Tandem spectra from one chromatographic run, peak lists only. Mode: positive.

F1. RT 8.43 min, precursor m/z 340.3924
80.945  97
117.088  67
119.151  28
149.033  97
168.915  104
195.209  111
204.132  43
239.085  80
276.048  13
338.350  78
338.888  134
340.396  999

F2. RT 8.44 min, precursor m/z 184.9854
100.956  177
114.956  407
115.965  407
116.969  513
118.967  327
132.962  265
133.972  389
136.976  495
142.992  451
157.963  371
161.969  999
163.965  292
168.915  530
169.083  212
179.981  566
184.989  380

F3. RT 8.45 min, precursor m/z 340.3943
132.992  230
133.970  118
169.160  112
179.091  110
213.135  134
230.972  75
273.247  99
340.395  999

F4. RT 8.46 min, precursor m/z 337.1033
188.908  421
211.133  445
247.206  429
291.148  406
308.914  148
337.106  999

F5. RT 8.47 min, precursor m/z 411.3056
86.058  321
139.113  293
195.962  492
211.153  564
227.907  271
236.797  221
239.155  200
241.084  442
243.088  364
301.782  335
302.823  235
363.831  385
371.888  43
373.227  428
374.784  421
392.334  293
394.396  243
409.299  293
411.308  999

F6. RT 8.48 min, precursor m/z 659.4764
114.985  394
131.985  363
133.085  772
155.181  424
159.099  454
163.108  371
177.114  530
185.029  257
189.118  454
225.217  371
227.133  545
235.121  371
237.023  401
303.252  416
326.264  590
329.246  651
344.215  356
350.070  295
446.703  386
473.371  356
503.092  363
519.272  401
555.714  272
569.733  340
587.396  401
621.562  462
622.990  318
627.504  340
643.568  257
650.957  371
651.456  409
651.959  416
656.508  280
657.366  265
657.440  333
659.482  999

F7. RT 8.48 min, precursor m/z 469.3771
106.056  268
146.912  244
163.904  173
182.894  103
184.887  417
190.024  223
211.139  161
263.016  161
263.042  78
283.087  111
287.169  215
310.832  210
317.087  140
329.244  215
330.819  145
337.790  182
347.331  153
380.218  281
391.342  136
398.231  153
411.236  153
427.178  70
429.165  124
435.419  145
453.333  161
453.430  33
466.532  136
467.305  169
469.377  999

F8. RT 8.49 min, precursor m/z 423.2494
126.979  391
128.146  450
152.995  391
169.051  425
171.055  441
173.011  999
174.987  400
175.007  466
177.011  341
178.997  807
183.047  425
184.986  400
185.013  616
187.008  375
189.008  833
190.011  400
195.065  491
196.079  682
211.075  383
213.038  441
218.031  524
223.101  475
229.079  341
263.852  566
268.174  458
271.099  433
275.110  375
277.175  533
359.208  458
360.216  416
367.179  366
379.227  400
395.226  733
397.200  383
400.239  749
407.379  549

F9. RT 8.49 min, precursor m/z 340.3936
104.846  86
135.854  137
165.979  226
284.819  211
297.100  148
297.193  222
319.876  78
340.394  999

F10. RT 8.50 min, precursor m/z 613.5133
133.083  42
133.111  34
154.121  28
171.110  23
189.127  30
262.182  30
304.156  28
316.164  30
324.210  34
325.873  24
329.133  36
329.243  999
329.324  22
329.928  26
330.147  22
330.247  355
330.345  32
331.251  35
331.325  27
331.876  27
332.241  35
347.247  48
348.265  31
359.676  29
429.334  48
559.022  28
565.471  22
566.071  28
576.529  22
581.509  24
597.559  195
598.486  26
598.572  50
599.568  34
608.453  37
611.456  37

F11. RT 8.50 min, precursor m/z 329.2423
149.057  117
177.983  82
230.091  107
230.903  59
264.893  84
268.273  107
286.274  136
288.954  59
296.032  82
304.298  69
305.291  100
313.272  88
315.291  75
322.148  65
327.348  77
329.245  999

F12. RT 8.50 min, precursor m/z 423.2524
80.949  431
109.104  400
125.137  543
142.999  456
144.979  527
159.003  591
169.015  543
170.994  416
171.037  543
171.139  464
173.009  999
173.056  536
174.016  519
175.991  464
185.021  416
187.004  647
195.120  496
207.068  408
219.033  408
255.101  384
273.096  503
298.126  384
361.196  456
361.329  400
374.230  408
377.218  512
378.220  480
379.220  559
395.234  839
397.223  663
400.232  727
402.219  631
418.248  456
421.233  503
421.319  496
421.372  440

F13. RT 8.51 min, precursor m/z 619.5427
89.059  261
97.106  350
155.100  300
223.160  239
232.128  439
270.853  328
305.200  255
309.120  222
334.107  333
359.212  211
365.273  261
367.759  244
391.987  311
425.159  244
448.322  533
455.978  189
470.391  233
473.306  278
504.949  216
506.692  255
507.359  250
529.693  328
541.142  189
576.123  233
597.533  228
598.563  316
607.938  400
609.454  311
610.421  261
611.340  272
616.480  322
617.378  289
617.448  261
617.481  194
617.912  588
619.546  999

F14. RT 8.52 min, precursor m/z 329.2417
131.084  400
149.057  277
160.821  530
162.910  423
166.131  353
180.923  353
213.224  138
216.215  599
221.131  315
246.872  54
268.275  369
284.836  384
305.288  407
308.010  254
326.376  400
329.240  999

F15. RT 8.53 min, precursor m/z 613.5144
102.130  335
120.077  451
190.022  316
191.912  271
197.013  335
216.923  322
247.097  297
262.926  200
267.267  406
276.163  464
279.035  213
281.104  271
294.724  412
311.274  309
328.225  354
329.241  999
330.248  200
330.321  239
331.297  329
351.400  193
355.069  245
363.820  239
433.314  464
450.738  309
546.172  258
547.408  290
559.375  271
584.077  239
597.560  458
598.559  232
599.596  490
606.940  374
607.443  309
611.311  219
611.439  335
611.473  251

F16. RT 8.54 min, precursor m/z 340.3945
80.945  202
100.898  253
123.041  249
176.037  356
239.110  178
240.227  263
245.148  169
246.029  225
256.274  249
286.153  192
295.168  169
298.315  113
303.304  169
323.331  249
332.325  211
340.394  999

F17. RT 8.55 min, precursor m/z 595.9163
89.060  961
123.078  530
133.086  863
155.097  999
160.952  333
179.128  538
184.886  454
221.137  310
232.131  439
232.152  492
243.160  431
252.166  348
253.294  386
276.150  431
304.979  325
310.303  280
316.221  318
325.798  280
355.789  363
396.749  295
451.777  401
454.337  363
459.287  439
488.358  333
529.721  333
551.117  303
551.238  333
575.242  303
580.479  401
584.942  810
586.424  477
587.378  340
587.903  340
593.430  333
593.923  333
594.225  280

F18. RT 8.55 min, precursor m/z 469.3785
139.134  557
179.104  405
182.899  519
184.886  632
185.887  152
188.122  936
190.123  658
195.003  468
211.099  974
300.834  468
301.872  632
302.816  569
314.149  519
364.209  999
370.808  582
383.248  797
385.220  493
404.924  405
414.258  291
421.348  607
421.781  607
466.535  240
467.228  405
467.374  379
467.417  493
467.538  721

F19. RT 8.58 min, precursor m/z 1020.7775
115.117  697
116.892  266
171.068  660
200.032  715
225.838  183
259.319  568
446.712  202
477.350  238
507.247  238
522.171  202
579.330  238
592.035  302
623.154  183
672.576  458
673.494  412
681.509  586
703.126  257
723.477  477
738.985  477
763.564  266
768.714  394
805.477  376
855.415  266
858.505  449
860.615  431
862.926  284
896.128  330
926.366  257
993.773  284
999.660  229
1005.943  247
1006.302  302
1016.969  156
1018.358  284
1020.773  999

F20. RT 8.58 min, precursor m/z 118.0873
98.907  366
118.086  999

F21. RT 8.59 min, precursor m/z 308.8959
118.984  55
140.064  440
149.130  192
153.125  495
168.035  266
184.886  284
197.862  367
201.866  339
218.876  999
238.910  403
254.882  284
262.997  706
291.189  678

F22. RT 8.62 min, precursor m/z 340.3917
80.947  73
123.122  166
190.897  147
216.926  121
228.123  115
228.892  96
267.192  124
297.673  118
300.262  131
337.867  96
338.289  278
340.395  999

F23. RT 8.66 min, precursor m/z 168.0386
125.080  999
151.020  661
151.071  738

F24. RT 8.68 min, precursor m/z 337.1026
89.066  624
95.084  777
97.099  597
111.119  805
137.129  846
149.137  805
157.122  611
163.151  971
167.180  708
171.154  999
184.168  583
184.886  597
198.181  500
200.950  416
212.197  555
233.912  943
242.847  250
251.917  736
253.753  597
276.130  902
282.275  680
282.312  611
292.265  708
293.105  708
303.311  527
304.111  222
320.296  749
321.300  874
321.325  583
337.102  749

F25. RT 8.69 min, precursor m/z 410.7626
90.979  853
134.904  597
149.023  999
155.921  487
162.140  414
163.902  280
195.126  962
197.971  853
245.188  280
301.140  670
319.155  573
357.309  475
373.320  560
391.296  231
408.335  658
408.464  500

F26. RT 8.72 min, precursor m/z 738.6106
116.122  341
139.139  294
145.125  999
175.136  427
211.055  300
218.184  358
227.086  347
236.843  312
265.832  243
284.812  260
289.233  260
290.206  300
291.243  231
301.132  381
332.837  289
349.149  381
356.175  208
361.284  352
369.783  243
413.271  277
433.348  219
459.871  243
463.750  219
485.818  231
518.707  473
531.333  277
551.239  214
558.746  225
591.649  306
602.711  393
627.569  254
664.573  219
690.606  225
721.577  260
722.591  312
736.584  266

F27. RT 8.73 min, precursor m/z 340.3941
111.086  158
140.990  196
232.992  158
256.264  172
294.905  175
298.271  137
301.151  96
301.248  93
318.931  179
338.822  72
340.394  999

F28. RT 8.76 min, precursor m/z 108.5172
108.056  999

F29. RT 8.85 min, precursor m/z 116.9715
116.145  999
116.974  151

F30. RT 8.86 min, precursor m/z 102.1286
101.442  448
102.127  999
102.148  168

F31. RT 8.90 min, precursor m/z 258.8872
90.976  999
148.105  240
186.034  335
201.079  370
225.154  178
232.885  274
235.897  404
237.896  192
257.134  274
258.890  438

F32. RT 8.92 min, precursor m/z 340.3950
184.891  226
192.151  276
199.181  258
208.915  181
213.142  140
340.391  999

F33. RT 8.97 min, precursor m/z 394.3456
90.979  341
128.953  207
158.968  187
168.037  240
266.053  159
282.222  154
314.858  255
322.256  701
323.241  125
323.280  221
342.818  245
346.794  139
349.178  259
351.325  298
375.311  125
378.325  274
394.346  999

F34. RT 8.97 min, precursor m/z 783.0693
97.065  518
115.096  416
117.086  999
133.085  435
139.075  518
173.151  527
175.133  398
177.106  481
184.886  527
217.172  490
255.155  416
269.726  721
285.941  546
290.724  500
298.741  370
311.224  472
320.872  509
363.255  407
387.228  426
424.274  361
424.307  574
445.280  370
475.662  370
484.675  426
503.369  389
509.843  527
525.401  481
528.847  389
545.540  389
582.454  389
670.453  537
737.511  426
774.768  398
775.541  518
780.592  638
783.064  879

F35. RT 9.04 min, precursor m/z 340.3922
80.945  162
162.905  216
188.111  162
190.900  220
208.909  182
219.873  162
279.204  282
293.156  79
338.284  166
340.394  999

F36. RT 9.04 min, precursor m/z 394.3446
90.977  153
158.965  266
184.896  226
185.893  150
190.016  150
226.954  175
238.882  135
243.944  179
246.900  226
247.872  135
250.188  128
276.927  139
322.244  131
323.256  215
329.086  51
332.195  211
346.794  160
377.325  160
392.358  142
394.345  999

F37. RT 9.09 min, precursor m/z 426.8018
90.978  999
101.060  268
124.117  244
166.018  273
184.889  278
185.887  239
198.861  204
240.125  149
251.185  313
251.904  89
277.105  268
278.852  303
297.221  224
314.181  159
323.720  114
359.242  75
360.136  259
366.757  219
380.819  298
423.268  159
424.475  129
425.286  189

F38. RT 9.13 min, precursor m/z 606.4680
81.031  415
90.975  301
99.079  289
102.096  319
115.112  999
117.094  451
173.154  716
185.146  427
191.909  409
212.177  361
214.154  716
226.954  295
232.941  337
233.172  301
240.295  331
243.179  415
257.160  349
269.725  800
270.211  415
272.204  343
289.232  463
298.741  331
299.236  397
301.217  698
309.236  421
347.276  343
349.253  391
407.324  301
441.292  505
482.385  505
486.344  319
504.674  349
560.924  313
597.954  301
598.460  415
598.974  337

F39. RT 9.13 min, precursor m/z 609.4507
81.035  546
115.111  452
117.093  598
158.966  418
173.153  598
175.136  487
184.900  393
186.118  487
214.161  751
231.198  384
233.177  683
243.180  999
272.194  444
282.279  418
289.247  444
293.204  410
299.233  384
300.772  427
301.710  435
302.225  529
317.867  418
322.888  401
324.805  427
329.267  452
369.267  546
381.297  444
396.389  410
398.942  376
401.746  632
422.770  529
424.312  401
441.301  538
476.726  384
607.441  623
609.453  990

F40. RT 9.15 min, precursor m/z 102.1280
101.073  327
102.129  999

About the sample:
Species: Homo sapiens
MS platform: maXis
Clinical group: healthy
Material: skin swab, Armpit
Method: C18 positive ESI, maXis Q-TOF
Treatment: personal products before study
Time: week 0.5
Title: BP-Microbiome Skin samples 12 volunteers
